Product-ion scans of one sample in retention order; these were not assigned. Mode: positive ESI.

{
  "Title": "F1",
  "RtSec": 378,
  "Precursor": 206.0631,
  "msms": [[130.8871,141],[184.1108,1000],[185.1131,226]]
}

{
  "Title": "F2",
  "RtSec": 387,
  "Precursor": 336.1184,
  "msms": [[127.0362,29],[129.0513,30],[140.0691,26],[336.1187,1000]]
}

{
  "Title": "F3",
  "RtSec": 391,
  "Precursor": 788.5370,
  "msms": [[124.9980,55],[146.9811,76],[184.0721,1000],[185.0776,109],[603.5345,466],[604.5359,241],[607.5209,62],[731.5013,102],[786.5872,59]]
}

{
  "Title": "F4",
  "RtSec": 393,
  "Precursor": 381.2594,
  "msms": [[135.0020,42],[171.0624,334],[173.0793,94],[381.2589,1000]]
}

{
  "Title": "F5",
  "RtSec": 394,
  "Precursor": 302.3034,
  "msms": [[102.0955,26],[106.0843,47],[158.9259,34],[284.2902,164],[285.2971,27],[302.3026,1000]]
}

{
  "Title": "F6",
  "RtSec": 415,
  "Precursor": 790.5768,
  "msms": [[99.1182,47],[146.9818,34],[184.0724,1000],[350.2607,40],[603.5364,459],[604.5370,181],[605.5370,39],[607.5012,38],[731.4993,111],[732.5123,101],[733.4933,34],[790.5747,86]]
}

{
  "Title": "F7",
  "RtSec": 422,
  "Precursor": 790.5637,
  "msms": [[104.1086,28],[135.0015,30],[184.0720,1000],[185.0758,93],[341.3026,33],[603.5356,309],[604.5374,185],[605.5480,37],[729.4911,29],[731.4980,184],[732.5069,63],[790.5673,57]]
}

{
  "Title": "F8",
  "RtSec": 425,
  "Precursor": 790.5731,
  "msms": [[95.0869,30],[124.9972,39],[146.9800,63],[168.0466,26],[184.0721,1000],[185.0801,48],[603.5336,239],[604.5386,104],[605.5509,88],[607.5040,66],[731.5070,152],[732.4980,94],[733.4980,50],[787.6682,31],[790.5778,123]]
}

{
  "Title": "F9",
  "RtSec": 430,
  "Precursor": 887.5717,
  "msms": [[158.9640,47],[171.1169,48],[203.1775,129],[267.2638,58],[269.2261,46],[283.0153,220],[341.3030,349],[342.3024,113],[361.2704,41],[625.5262,79],[627.5341,1000],[628.5367,498],[629.5421,158],[885.5515,64]]
}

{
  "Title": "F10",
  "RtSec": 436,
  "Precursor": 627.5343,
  "msms": [[105.0715,58],[132.9879,55],[135.0031,54],[341.3017,61],[351.9611,62],[542.0091,145],[623.0427,61],[624.0329,1000],[625.0306,150]]
}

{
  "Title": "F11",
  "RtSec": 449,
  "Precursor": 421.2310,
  "msms": [[80.9506,43],[124.9995,49],[146.9815,494],[164.9910,62],[221.0521,328],[321.1407,692],[322.1436,92],[371.2271,94],[421.2299,1000]]
}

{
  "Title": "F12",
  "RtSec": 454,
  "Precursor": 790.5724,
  "msms": [[81.0721,10],[86.0995,34],[135.1162,14],[146.9809,57],[184.0718,1000],[185.0758,65],[337.2707,19],[341.2974,11],[585.5212,22],[603.5337,201],[604.5369,108],[605.5473,50],[607.5007,39],[731.4982,119],[732.4948,61],[733.5054,23],[790.5757,67]]
}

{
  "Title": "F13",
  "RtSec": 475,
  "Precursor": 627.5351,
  "msms": [[85.1063,49],[341.2983,65],[479.9906,84],[542.0109,121],[560.0159,49],[624.0331,1000],[625.0284,144]]
}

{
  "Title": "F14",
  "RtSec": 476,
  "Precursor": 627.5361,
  "msms": [[184.0742,58],[341.3023,109],[457.9484,52],[542.0081,91],[624.0344,1000],[625.0363,240],[627.5349,115]]
}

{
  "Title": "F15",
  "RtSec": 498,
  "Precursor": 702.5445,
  "msms": [[95.0866,28],[111.1164,34],[121.1050,38],[135.1185,55],[149.1339,48],[155.0092,24],[184.0715,1000],[185.0742,43],[266.2846,29],[279.2680,43],[339.2887,741],[340.2888,140],[364.2589,64],[365.2587,41],[563.5353,62],[564.5381,25]]
}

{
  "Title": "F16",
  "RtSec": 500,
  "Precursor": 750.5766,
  "msms": [[86.0994,61],[121.1039,15],[146.9806,178],[184.0716,251],[185.0750,31],[186.0775,14],[363.2856,21],[364.2929,12],[391.3157,16],[530.5225,35],[548.5383,32],[563.4216,12],[570.5215,1000],[571.5251,234],[572.5238,31],[576.5103,19],[606.5447,12],[613.5560,20],[694.5146,800],[695.5193,285],[696.5229,61],[707.4996,11],[747.5673,12],[750.5831,13]]
}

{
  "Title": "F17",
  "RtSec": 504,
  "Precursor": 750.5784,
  "msms": [[86.0997,63],[146.9805,230],[164.0070,16],[164.9924,18],[184.0717,358],[185.0751,29],[363.2871,30],[385.2743,11],[391.3130,21],[530.5281,32],[531.5295,11],[548.5458,35],[549.5392,24],[570.5224,965],[571.5272,266],[572.5349,41],[575.5067,18],[613.5477,11],[694.5144,1000],[695.5197,323],[696.5214,62],[747.5914,13]]
}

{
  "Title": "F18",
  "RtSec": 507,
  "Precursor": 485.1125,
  "msms": [[301.0572,55],[485.1108,1000]]
}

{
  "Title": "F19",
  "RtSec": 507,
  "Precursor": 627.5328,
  "msms": [[341.3011,131],[540.0095,46],[542.0089,142],[624.0347,1000],[625.0393,162],[627.5337,134]]
}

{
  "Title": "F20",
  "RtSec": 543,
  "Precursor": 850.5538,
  "msms": [[86.0982,58],[146.9811,308],[181.0816,35],[184.0712,299],[478.3289,81],[504.3389,35],[577.5207,162],[597.4859,51],[599.5031,225],[600.5035,123],[661.6019,42],[664.5781,39],[723.4984,296],[724.5007,151],[731.5133,70],[780.5594,93],[781.5444,49],[782.5683,1000],[783.5701,481],[784.5762,203],[785.6135,36],[788.5415,42],[788.5797,52],[790.5740,110],[791.5880,47],[792.6005,38],[847.6537,51]]
}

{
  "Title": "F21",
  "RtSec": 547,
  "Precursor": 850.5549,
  "msms": [[86.0992,83],[146.9800,332],[184.0716,285],[185.0759,46],[478.3276,51],[504.3412,41],[577.5201,73],[599.4982,258],[600.5002,118],[721.4601,29],[723.4950,338],[724.4999,135],[731.4929,35],[780.5599,106],[781.5612,47],[782.5668,1000],[783.5667,396],[784.5745,195],[788.5568,67],[790.5651,53],[791.5720,31],[792.5801,34],[847.6566,51],[848.5505,33],[850.5485,42]]
}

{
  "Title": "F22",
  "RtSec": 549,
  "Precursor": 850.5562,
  "msms": [[86.0998,85],[146.9824,322],[184.0721,166],[504.3444,36],[577.5213,163],[578.5167,34],[579.5451,27],[599.4987,243],[600.4990,129],[723.4950,278],[724.4999,152],[725.5060,54],[731.4881,56],[732.5054,33],[780.5554,63],[781.5637,24],[782.5698,1000],[783.5701,631],[784.5721,141],[785.5781,36],[788.5726,25],[789.5005,26],[790.5778,31],[791.5742,29],[792.5881,38],[847.6409,65],[850.5518,50]]
}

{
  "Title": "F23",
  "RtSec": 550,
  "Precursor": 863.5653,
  "msms": [[81.0735,39],[95.0886,31],[109.1025,35],[146.9806,102],[184.0711,386],[207.9962,143],[263.2399,46],[266.2548,28],[267.2647,45],[337.2753,40],[341.3019,69],[478.3160,26],[504.3434,50],[599.4933,42],[603.5330,1000],[604.5369,477],[605.5421,108],[606.5378,29],[655.5659,72],[676.5333,79],[679.5633,27],[723.4965,46],[724.5044,30],[733.5150,44],[782.5717,94],[793.5891,36],[794.6239,26],[801.5599,29],[859.6156,26],[860.6046,44],[863.5627,33]]
}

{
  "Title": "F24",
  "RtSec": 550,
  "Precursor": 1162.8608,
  "msms": [[86.0984,33],[146.9804,207],[184.0716,421],[185.0723,30],[577.5147,37],[578.5179,23],[599.5001,119],[600.5066,73],[694.5237,37],[721.4772,21],[723.4941,232],[724.5016,100],[725.5005,28],[731.5069,26],[731.6051,23],[753.5851,61],[754.5994,34],[756.5538,26],[757.5539,21],[760.5928,55],[761.5892,34],[766.5722,44],[780.5502,44],[781.5645,33],[782.5667,1000],[783.5718,420],[784.5762,129],[785.5682,24],[790.5753,44],[791.5859,24],[792.5786,24],[806.5683,35],[816.5889,34],[817.6025,25],[832.5795,50],[833.5929,39]]
}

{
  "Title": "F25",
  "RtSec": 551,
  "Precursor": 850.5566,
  "msms": [[86.1014,38],[146.9818,283],[184.0711,198],[504.3453,25],[577.5218,68],[578.5147,34],[579.5229,31],[599.5004,179],[600.5004,111],[601.5078,31],[721.4791,22],[723.4955,281],[724.4954,124],[725.4968,30],[726.4979,18],[780.5488,73],[782.5666,1000],[783.5703,391],[784.5689,88],[785.5723,37],[790.6022,19],[792.5889,30],[850.5506,22]]
}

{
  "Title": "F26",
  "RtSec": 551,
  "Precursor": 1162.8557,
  "msms": [[86.1013,36],[146.9807,231],[184.0712,430],[198.0849,16],[577.5156,32],[578.5176,39],[599.5037,163],[600.5088,59],[601.5046,31],[694.5131,21],[723.4936,234],[724.4998,116],[725.5026,20],[731.5054,25],[753.5892,69],[754.5945,26],[756.5535,30],[757.5461,22],[760.5858,63],[761.5877,28],[766.5725,47],[780.5499,59],[782.5692,1000],[783.5711,489],[784.5739,92],[790.5657,52],[791.5648,20],[792.5818,31],[794.6106,16],[808.5856,37],[809.5864,16],[810.6028,25],[816.5884,38],[817.5941,18],[832.5715,37],[833.5860,20]]
}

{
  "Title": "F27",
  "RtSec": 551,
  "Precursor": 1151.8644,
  "msms": [[86.0994,28],[146.9813,179],[184.0717,1000],[185.0749,72],[570.5268,26],[577.5179,62],[578.5186,35],[599.4998,179],[600.5037,46],[694.5133,79],[695.5198,55],[708.4952,27],[723.4947,209],[724.5000,91],[725.4912,29],[753.5865,95],[754.5895,78],[756.5560,152],[757.5552,34],[758.5789,36],[760.5869,296],[761.5897,142],[762.5883,37],[766.5725,91],[767.5759,36],[768.5789,28],[780.5547,45],[782.5671,881],[783.5709,405],[784.5721,106],[785.5809,29],[790.5623,34],[791.5721,34],[792.5826,31],[816.5917,26],[832.5778,54]]
}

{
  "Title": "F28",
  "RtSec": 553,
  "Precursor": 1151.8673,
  "msms": [[86.1008,39],[146.9812,215],[184.0720,1000],[185.0740,33],[570.5226,35],[577.5135,38],[578.5239,35],[599.4998,161],[600.5086,21],[694.5229,61],[697.4818,33],[707.4908,27],[721.4800,20],[723.4916,192],[724.4966,103],[753.5883,105],[754.5886,55],[755.5951,26],[756.5537,104],[757.5583,39],[758.5609,32],[760.5839,254],[761.5922,122],[762.5984,31],[766.5689,74],[767.5806,35],[768.5938,25],[780.5566,45],[782.5682,902],[783.5712,409],[784.5765,144],[785.5963,20],[790.5748,43],[792.5907,28],[806.5729,22],[832.5834,20]]
}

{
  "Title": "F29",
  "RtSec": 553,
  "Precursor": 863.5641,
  "msms": [[95.0899,42],[109.1006,41],[123.1167,35],[146.9825,122],[147.1141,30],[184.0724,382],[207.9982,88],[263.2369,55],[265.2531,40],[267.2663,68],[285.9963,44],[341.3058,30],[478.3262,44],[479.3227,29],[504.3462,85],[552.2634,29],[577.5118,36],[599.5027,38],[603.5346,1000],[604.5402,568],[605.5425,88],[676.5495,29],[677.5420,65],[678.5469,33],[733.5208,50],[760.5926,39],[780.5344,33],[782.5648,62],[792.5899,35],[793.5798,50],[798.5197,29],[800.5512,29],[806.5682,32],[807.5625,39],[808.5902,32],[860.6217,54]]
}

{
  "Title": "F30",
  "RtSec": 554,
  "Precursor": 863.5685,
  "msms": [[95.0928,22],[107.0860,33],[109.1045,41],[146.9819,50],[184.0724,370],[185.0788,22],[207.9955,86],[235.0808,26],[263.2320,38],[285.9981,23],[341.3048,37],[478.3252,43],[504.3465,46],[552.2704,26],[587.5322,26],[603.5338,1000],[604.5359,361],[605.5402,92],[606.5372,21],[679.5682,32],[760.5856,31],[782.5599,76],[783.5674,31],[800.5384,37],[801.5485,25],[808.5811,21],[860.6125,31],[861.6001,33]]
}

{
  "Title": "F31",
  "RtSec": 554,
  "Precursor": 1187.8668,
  "msms": [[86.1005,91],[146.9814,162],[184.0719,338],[185.0759,44],[577.5189,40],[599.4995,114],[600.5021,118],[601.5071,39],[723.4878,234],[724.4944,173],[725.5093,35],[731.5107,31],[753.5836,42],[754.5938,36],[756.5475,91],[757.5478,72],[758.5592,27],[760.5809,99],[761.5884,49],[766.5754,53],[773.5019,41],[776.6098,30],[780.5554,55],[781.5611,38],[782.5681,1000],[783.5692,449],[784.5728,112],[790.5738,46],[808.5851,28],[816.5991,53],[817.5976,37],[832.5813,201],[833.5792,99],[834.5794,55],[835.6879,31],[836.6802,43]]
}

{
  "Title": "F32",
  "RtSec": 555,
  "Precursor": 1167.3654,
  "msms": [[86.1000,39],[146.9809,214],[184.0723,709],[185.0749,37],[198.0882,50],[573.4918,29],[577.5248,61],[578.5195,39],[599.4996,164],[600.5045,115],[601.4998,43],[694.5091,38],[723.4975,229],[724.4979,114],[725.5023,60],[731.4949,74],[733.5211,42],[753.5852,64],[754.5967,35],[756.5517,68],[760.5895,109],[761.5887,58],[766.5758,49],[767.5875,42],[782.5658,1000],[783.5709,600],[784.5744,196],[785.5693,41],[790.5665,135],[791.5764,58],[792.5991,58],[794.6079,46],[810.6005,33],[816.5874,70],[817.5955,42],[835.6633,30]]
}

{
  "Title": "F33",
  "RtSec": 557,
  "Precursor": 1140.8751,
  "msms": [[86.0991,35],[146.9812,164],[184.0716,824],[185.0750,71],[577.5167,57],[599.4938,126],[600.5052,35],[694.4993,45],[695.5138,19],[697.4710,24],[707.4916,29],[723.4935,242],[724.4990,93],[725.4924,32],[731.5969,28],[734.5668,54],[735.5869,21],[744.5885,20],[745.5922,22],[753.5916,82],[754.5894,49],[755.5885,31],[756.5532,94],[757.5566,48],[758.5723,24],[760.5888,128],[761.5887,78],[766.5694,88],[767.5843,36],[780.5513,21],[782.5695,1000],[783.5693,369],[784.5736,115],[785.5705,35],[791.5765,18],[792.5839,38]]
}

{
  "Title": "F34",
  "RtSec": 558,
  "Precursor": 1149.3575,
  "msms": [[86.1013,43],[146.9807,163],[184.0717,1000],[185.0741,55],[570.5165,24],[573.4769,22],[577.5253,36],[599.4979,144],[600.5029,48],[694.5215,42],[695.5198,29],[697.4765,32],[707.5023,19],[721.4750,19],[723.4954,234],[724.5048,81],[725.5157,22],[753.5901,139],[754.5913,81],[755.5931,20],[756.5522,112],[757.5558,46],[758.5593,26],[760.5852,359],[761.5901,144],[762.5901,32],[766.5729,51],[767.5783,30],[774.6030,19],[780.5469,35],[782.5670,824],[783.5729,457],[784.5715,85],[785.5714,25],[790.5758,28],[791.5728,22]]
}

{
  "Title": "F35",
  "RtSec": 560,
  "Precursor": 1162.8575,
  "msms": [[86.0993,41],[146.9813,192],[184.0719,275],[185.0753,18],[198.0864,18],[504.3433,14],[577.5193,47],[578.5240,31],[599.4987,123],[600.5069,64],[601.5187,13],[723.4927,303],[724.4975,102],[725.5002,30],[731.5049,15],[753.5981,20],[756.5524,21],[760.5916,61],[761.5900,29],[766.5753,28],[774.5998,16],[775.5964,13],[780.5513,64],[781.5601,17],[782.5682,1000],[783.5714,469],[784.5754,140],[785.5729,27],[790.5702,32],[792.5731,25],[806.5664,18],[808.5823,25],[809.5764,15],[809.6452,18],[810.5986,16],[817.5877,17]]
}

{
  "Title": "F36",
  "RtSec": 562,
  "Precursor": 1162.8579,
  "msms": [[86.0995,21],[146.9812,228],[184.0710,337],[185.0770,28],[198.0872,17],[467.2482,12],[577.5203,68],[578.5245,22],[599.5010,181],[600.5016,67],[601.5047,23],[694.5135,16],[723.4932,289],[724.5004,109],[725.4955,30],[753.5905,39],[756.5543,27],[757.5626,15],[760.5873,65],[761.5831,28],[762.5967,16],[766.5542,12],[774.6008,12],[780.5472,42],[781.5571,12],[782.5671,1000],[783.5721,510],[784.5731,126],[785.5841,16],[786.5991,12],[790.5661,19],[793.5890,13],[806.5798,17],[808.5904,23],[810.5923,13],[816.5869,24]]
}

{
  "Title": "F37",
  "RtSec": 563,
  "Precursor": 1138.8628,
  "msms": [[86.0996,60],[146.9806,97],[184.0711,1000],[185.0743,63],[198.0884,18],[570.5316,46],[573.4853,21],[577.5257,37],[578.5161,17],[599.5020,112],[600.5096,43],[694.5119,48],[695.5212,33],[697.4653,17],[707.4966,24],[723.4971,150],[724.4952,66],[731.6047,38],[734.5729,42],[735.5744,31],[736.5721,19],[744.5925,26],[753.5903,119],[754.5935,69],[756.5551,115],[757.5532,53],[758.5628,26],[760.5842,236],[761.5853,77],[766.5694,53],[774.6093,19],[782.5698,683],[783.5694,337],[784.5780,82],[790.5624,21],[832.5854,18]]
}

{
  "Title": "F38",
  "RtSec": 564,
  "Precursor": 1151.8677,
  "msms": [[86.0999,45],[146.9814,151],[184.0717,1000],[185.0742,37],[198.0864,32],[570.5152,23],[577.5187,54],[578.5145,17],[599.5032,138],[600.5046,65],[694.5148,41],[695.5129,14],[697.4792,25],[707.4981,17],[723.4944,245],[724.4941,73],[725.5004,32],[731.5059,15],[753.5965,60],[754.5898,48],[756.5538,106],[757.5491,34],[760.5873,293],[761.5869,161],[762.5867,42],[766.5712,46],[767.5889,22],[768.5821,16],[769.5970,15],[774.6016,21],[780.5651,15],[782.5683,893],[783.5692,409],[784.5731,115],[785.5796,15],[808.5750,14]]
}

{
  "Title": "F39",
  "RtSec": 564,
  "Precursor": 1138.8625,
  "msms": [[86.0978,30],[146.9808,175],[184.0718,1000],[185.0758,63],[570.5302,26],[577.5236,35],[599.5002,96],[600.5059,48],[694.5195,56],[695.5146,25],[697.4795,52],[698.4671,24],[707.4956,46],[723.4967,154],[724.5028,81],[731.6066,76],[732.6106,28],[734.5709,41],[735.5717,30],[744.5953,28],[753.5908,144],[754.5898,78],[755.6018,25],[756.5539,141],[757.5518,54],[758.5535,45],[760.5848,251],[761.5836,121],[766.5677,66],[767.5792,28],[780.5430,28],[782.5662,733],[783.5698,295],[784.5870,54],[785.5931,25],[832.5773,23]]
}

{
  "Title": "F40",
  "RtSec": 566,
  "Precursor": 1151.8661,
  "msms": [[86.1004,29],[125.0029,15],[146.9814,141],[184.0717,1000],[185.0753,37],[198.0859,20],[570.5094,15],[577.5169,42],[578.5192,18],[599.5013,136],[600.5082,34],[694.5152,28],[697.4783,33],[698.4713,22],[707.4947,29],[723.4957,213],[724.4991,99],[725.5032,26],[753.5925,51],[754.5904,31],[755.6055,16],[756.5518,88],[757.5513,45],[760.5851,378],[761.5909,177],[762.5913,40],[766.5701,55],[767.5747,30],[780.5615,25],[781.5643,20],[782.5675,836],[783.5719,398],[784.5737,93],[785.5726,17],[790.5762,24],[791.5782,15]]
}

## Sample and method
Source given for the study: food metagenome
Mass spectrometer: maXis
Preparation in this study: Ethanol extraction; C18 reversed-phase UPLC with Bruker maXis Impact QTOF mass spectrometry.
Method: C18 RP-UPLC, Bruker maXis Impact QTOF
Material: food
Extract: ethanol
Dataset: ONR - Human Diet - QTOF
Keywords: food
Repository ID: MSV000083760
